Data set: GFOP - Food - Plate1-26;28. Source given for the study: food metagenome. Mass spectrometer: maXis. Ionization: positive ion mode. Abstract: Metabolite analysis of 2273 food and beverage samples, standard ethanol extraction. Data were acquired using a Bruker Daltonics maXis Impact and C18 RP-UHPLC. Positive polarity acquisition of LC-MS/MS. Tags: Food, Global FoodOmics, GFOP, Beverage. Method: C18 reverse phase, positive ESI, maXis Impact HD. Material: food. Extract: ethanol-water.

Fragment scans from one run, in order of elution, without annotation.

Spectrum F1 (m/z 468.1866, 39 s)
{"productMz": [168.1012, 153.0525, 151.0946, 150.0907, 140.0415, 139.0385, 135.0678], "abundance": [57, 83, 114, 999, 49, 559, 48]}

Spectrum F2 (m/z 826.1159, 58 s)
{"productMz": [623.0302, 622.0291, 205.0981, 188.0706], "abundance": [148, 999, 170, 265]}

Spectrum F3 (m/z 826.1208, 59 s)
{"productMz": [623.0327, 622.0306, 205.0967, 203.0533, 188.0712], "abundance": [130, 999, 150, 48, 305]}

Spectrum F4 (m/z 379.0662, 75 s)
{"productMz": [233.0255, 219.0406, 218.0379, 147.0438], "abundance": [136, 78, 999, 259]}

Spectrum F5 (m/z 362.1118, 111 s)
{"productMz": [237.0287, 219.0170, 201.0064, 163.0745, 132.0514, 131.0488, 128.9864, 103.0532], "abundance": [168, 121, 85, 174, 139, 999, 55, 107]}

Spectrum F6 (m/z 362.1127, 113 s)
{"productMz": [237.0295, 219.0170, 163.0752, 132.0528, 131.0495, 103.0544], "abundance": [176, 97, 183, 75, 999, 112]}

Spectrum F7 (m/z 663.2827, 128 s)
{"productMz": [623.0334, 622.0286, 344.1368, 343.1378, 185.0441, 181.0835], "abundance": [90, 999, 77, 597, 95, 156]}

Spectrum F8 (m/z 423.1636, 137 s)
{"productMz": [423.1637, 149.0112, 140.0629, 130.9995], "abundance": [999, 57, 34, 33]}

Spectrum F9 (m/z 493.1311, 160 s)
{"productMz": [493.1303, 365.1080, 363.0893, 331.0945, 140.0684, 133.0635], "abundance": [999, 87, 88, 96, 55, 215]}

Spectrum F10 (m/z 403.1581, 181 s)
{"productMz": [403.1597, 335.0955, 333.0790, 178.0596, 177.0545, 149.0573, 145.0286], "abundance": [268, 101, 140, 90, 999, 91, 346]}

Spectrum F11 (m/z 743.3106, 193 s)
{"productMz": [411.1869, 410.1870, 409.1831, 406.6772, 406.1730, 358.1189, 357.1156, 355.1722, 289.0523, 287.0369, 207.1381], "abundance": [46, 185, 999, 43, 79, 91, 593, 187, 63, 87, 48]}

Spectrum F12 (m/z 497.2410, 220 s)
{"productMz": [495.2386, 495.1873, 299.1415, 289.0529, 282.1129, 270.1097, 236.1094, 218.0970, 217.0972, 196.0971, 193.0503, 189.1008, 182.0818, 179.1428, 169.0977, 167.0713, 165.0546, 147.0610, 146.0951, 146.0596, 143.1172, 136.0765, 123.0802, 120.0815, 118.0658], "abundance": [66, 72, 69, 162, 68, 44, 41, 88, 297, 41, 87, 127, 158, 44, 108, 61, 146, 71, 42, 999, 102, 170, 42, 67, 91]}

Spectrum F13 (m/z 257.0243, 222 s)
{"productMz": [257.0235, 190.9846, 188.9848, 172.9737, 171.9794, 170.9761, 163.0036, 155.0087, 154.0164, 153.0070, 148.9731, 146.9813, 139.0050, 138.0061, 136.0063, 134.9954, 127.0128, 126.0205, 125.0153, 69.0445], "abundance": [401, 132, 194, 231, 57, 596, 72, 56, 106, 153, 53, 66, 47, 97, 328, 63, 255, 60, 999, 307]}

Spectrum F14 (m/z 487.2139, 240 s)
{"productMz": [487.2170, 485.2297, 330.1111, 329.1021, 314.0800, 299.0522, 177.0538, 145.0296], "abundance": [623, 103, 62, 999, 131, 126, 52, 63]}

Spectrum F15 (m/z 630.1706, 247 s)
{"productMz": [521.0981, 503.0899, 483.1086, 476.1148, 401.0831, 395.0665, 377.0549, 331.1005, 325.0716, 304.0887, 303.0864, 177.0549, 153.0185, 129.0536, 85.0281], "abundance": [54, 45, 68, 193, 44, 51, 76, 130, 76, 190, 999, 62, 120, 49, 45]}

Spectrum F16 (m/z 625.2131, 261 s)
{"productMz": [623.0311, 622.0287, 558.0168, 540.0062, 477.9893, 317.1018], "abundance": [232, 999, 44, 118, 47, 127]}

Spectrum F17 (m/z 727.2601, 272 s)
{"productMz": [669.1738, 652.1574, 651.1623, 420.1417, 419.1311, 403.2181, 389.0878, 359.1150, 339.1146, 288.0864, 287.0941, 271.0601, 207.0644, 193.0856, 191.0713, 178.0615, 177.0543, 163.0396, 162.0678, 161.1318, 161.0588, 153.0193, 150.0894, 145.0302, 127.0408], "abundance": [59, 64, 326, 79, 445, 59, 51, 59, 55, 94, 201, 159, 135, 207, 315, 133, 999, 165, 59, 52, 304, 75, 70, 209, 129]}

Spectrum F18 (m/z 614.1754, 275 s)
{"productMz": [505.1036, 488.1021, 487.0891, 484.1144, 483.1104, 471.1242, 460.1218, 403.0694, 393.0833, 380.0750, 379.0704, 361.0604, 343.0541, 337.0570, 331.0985, 317.0778, 315.0726, 309.0744, 308.0744, 303.0861, 288.0966, 287.0914, 287.0466, 253.0569, 219.0160, 207.0650, 153.0184, 129.0550], "abundance": [92, 42, 92, 49, 283, 47, 414, 124, 110, 52, 224, 207, 52, 45, 411, 113, 98, 78, 47, 75, 128, 999, 71, 47, 93, 70, 260, 82]}

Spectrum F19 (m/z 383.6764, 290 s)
{"productMz": [383.6757, 375.6744, 375.1739, 374.6703, 370.1823, 369.6789, 369.1724, 368.6716, 365.6674, 361.6707, 361.1714, 360.6733, 359.6696, 355.1721, 354.6745, 352.1643, 341.1644, 340.1643, 327.1350, 326.6626, 326.1627, 322.1440, 318.1265, 313.1354, 312.1456, 309.1265, 304.1293, 298.1324, 287.1258, 279.1342, 260.1324, 239.1059, 225.1271, 194.1154, 136.0757, 107.0504], "abundance": [999, 35, 164, 410, 26, 91, 70, 182, 22, 17, 65, 87, 21, 24, 42, 24, 28, 30, 18, 45, 45, 17, 18, 93, 22, 17, 38, 31, 21, 17, 19, 20, 20, 20, 49, 69]}

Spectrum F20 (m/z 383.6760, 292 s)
{"productMz": [383.6777, 375.6714, 375.1749, 374.6712, 370.1819, 369.6760, 369.1748, 368.6709, 361.1718, 360.6760, 359.6551, 346.6709, 326.1651, 313.1376, 304.1313, 298.1267, 269.0990, 264.0969, 242.0963, 215.0685, 107.0501], "abundance": [999, 47, 186, 325, 36, 99, 124, 149, 53, 74, 34, 33, 59, 72, 52, 47, 37, 33, 36, 33, 61]}

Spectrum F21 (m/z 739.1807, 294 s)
{"productMz": [178.0586, 177.0548, 145.0268], "abundance": [103, 999, 111]}

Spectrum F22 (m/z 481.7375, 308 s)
{"productMz": [481.7342, 473.2354, 472.7359, 468.2352, 467.2367, 466.7325, 458.7304, 452.7302, 447.0225, 424.7225, 411.1971, 409.2018, 396.1836, 382.1947, 369.6836, 354.6509, 305.1217, 177.0578, 145.0317], "abundance": [999, 224, 371, 56, 76, 175, 76, 78, 54, 72, 81, 62, 69, 61, 55, 62, 82, 68, 61]}

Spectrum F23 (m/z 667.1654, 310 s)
{"productMz": [622.0313, 178.0563, 177.0543, 145.0268], "abundance": [223, 106, 999, 119]}

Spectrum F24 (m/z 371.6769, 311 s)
{"productMz": [371.6767, 363.1698, 362.6707, 357.6831, 353.6653, 350.1644, 349.6618, 341.1607, 340.6588, 336.1651, 335.6673, 328.6549, 328.1468, 327.6515, 327.1573, 326.6598, 318.1523, 314.1579, 307.1545, 305.1438, 300.1462, 299.1394, 285.1426, 280.1346, 279.1353, 278.1287, 272.1330, 262.1283, 257.1114, 248.1203, 230.1184, 212.1036, 211.0881, 211.0600, 177.0537, 120.0790], "abundance": [900, 96, 450, 81, 134, 436, 999, 314, 600, 95, 264, 75, 250, 618, 141, 401, 84, 95, 96, 107, 83, 74, 369, 83, 78, 90, 96, 193, 94, 89, 183, 76, 100, 103, 76, 155]}

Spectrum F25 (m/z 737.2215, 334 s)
{"productMz": [397.1231, 395.1104, 366.1032, 365.1001], "abundance": [48, 221, 180, 999]}

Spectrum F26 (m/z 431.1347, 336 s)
{"productMz": [431.1350, 416.1076, 403.0869, 402.0905, 401.0868, 401.0304, 383.0744, 355.0827], "abundance": [327, 132, 50, 308, 999, 41, 44, 65]}

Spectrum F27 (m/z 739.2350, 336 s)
{"productMz": [397.1210, 396.1132, 395.1103, 366.1032, 365.1006], "abundance": [47, 78, 263, 252, 999]}

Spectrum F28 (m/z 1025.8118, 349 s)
{"productMz": [625.1770, 624.6799, 624.1804, 623.6793, 623.1771, 616.1694, 615.6682, 608.6555, 608.1501, 440.1221, 431.1169, 425.1197, 424.1066, 416.0944], "abundance": [55, 110, 300, 633, 999, 44, 94, 50, 103, 66, 58, 87, 66, 50]}

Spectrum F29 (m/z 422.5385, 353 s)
{"productMz": [410.0995, 396.0740, 395.0746, 395.0181, 149.0142, 130.9998], "abundance": [81, 86, 999, 44, 59, 69]}

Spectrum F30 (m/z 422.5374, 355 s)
{"productMz": [410.0954, 396.0738, 395.0734, 167.0226, 149.0115, 131.0025, 100.9888], "abundance": [110, 163, 999, 74, 140, 117, 47]}

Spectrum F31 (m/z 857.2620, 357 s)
{"productMz": [456.1353, 455.1318, 440.1060, 426.1247, 425.1212, 410.0963, 395.0768], "abundance": [143, 625, 65, 268, 999, 60, 45]}

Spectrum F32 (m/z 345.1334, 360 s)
{"productMz": [343.1160, 328.1007, 327.0815, 314.0699, 313.0713, 311.0904, 309.0821, 300.0982, 299.0914, 282.0919, 212.0609, 211.0600, 199.0243, 196.0348, 178.0277, 168.0420, 167.0329, 151.0355], "abundance": [175, 46, 62, 152, 397, 58, 47, 62, 65, 117, 119, 999, 50, 252, 45, 105, 51, 45]}

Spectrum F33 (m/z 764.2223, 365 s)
{"productMz": [579.1649, 578.6636, 578.1619, 563.6409, 563.1388, 401.1074, 396.1136, 395.1103, 394.0977, 386.0836, 380.0865, 365.0636], "abundance": [55, 133, 192, 44, 70, 49, 156, 999, 48, 89, 132, 89]}

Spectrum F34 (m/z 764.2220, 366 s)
{"productMz": [578.6641, 578.1625, 396.1140, 395.1104, 386.0839, 380.0868, 365.0634], "abundance": [51, 73, 164, 999, 42, 136, 96]}

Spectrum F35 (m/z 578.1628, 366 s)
{"productMz": [578.1614, 570.6484, 563.6447, 563.1351, 548.6187, 548.1182, 401.1069, 395.0963, 394.0967, 387.0860, 386.0828, 380.0687, 379.0737, 377.0789, 372.0630, 371.0600, 370.0716, 362.0597], "abundance": [95, 48, 99, 126, 65, 94, 82, 59, 133, 94, 566, 137, 310, 138, 128, 999, 73, 63]}

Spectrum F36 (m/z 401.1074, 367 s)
{"productMz": [388.1139, 374.0926, 373.0916, 371.0576, 370.0446, 358.0672, 355.0816, 327.0848], "abundance": [126, 148, 999, 209, 56, 43, 78, 45]}

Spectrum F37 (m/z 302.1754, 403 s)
{"productMz": [257.1565, 192.0639, 189.0915, 179.0521, 178.0492, 161.0990, 136.0460, 135.0429, 134.0327, 133.0294, 107.0462], "abundance": [85, 97, 58, 107, 999, 84, 75, 563, 54, 101, 75]}

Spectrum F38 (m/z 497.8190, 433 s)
{"productMz": [495.2220, 335.1970, 277.2136, 233.1911, 184.0714, 133.0876, 121.0635, 89.0583], "abundance": [222, 236, 255, 999, 344, 225, 249, 482]}

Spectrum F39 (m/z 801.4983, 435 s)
{"productMz": [801.4968, 798.5543, 277.2138, 243.2819, 242.2834, 234.1910, 233.1903, 177.1100, 133.0868, 89.0620], "abundance": [999, 10, 7, 9, 35, 10, 6, 6, 12, 7]}

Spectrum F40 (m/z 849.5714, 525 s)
{"productMz": [849.5710, 313.2409], "abundance": [999, 32]}
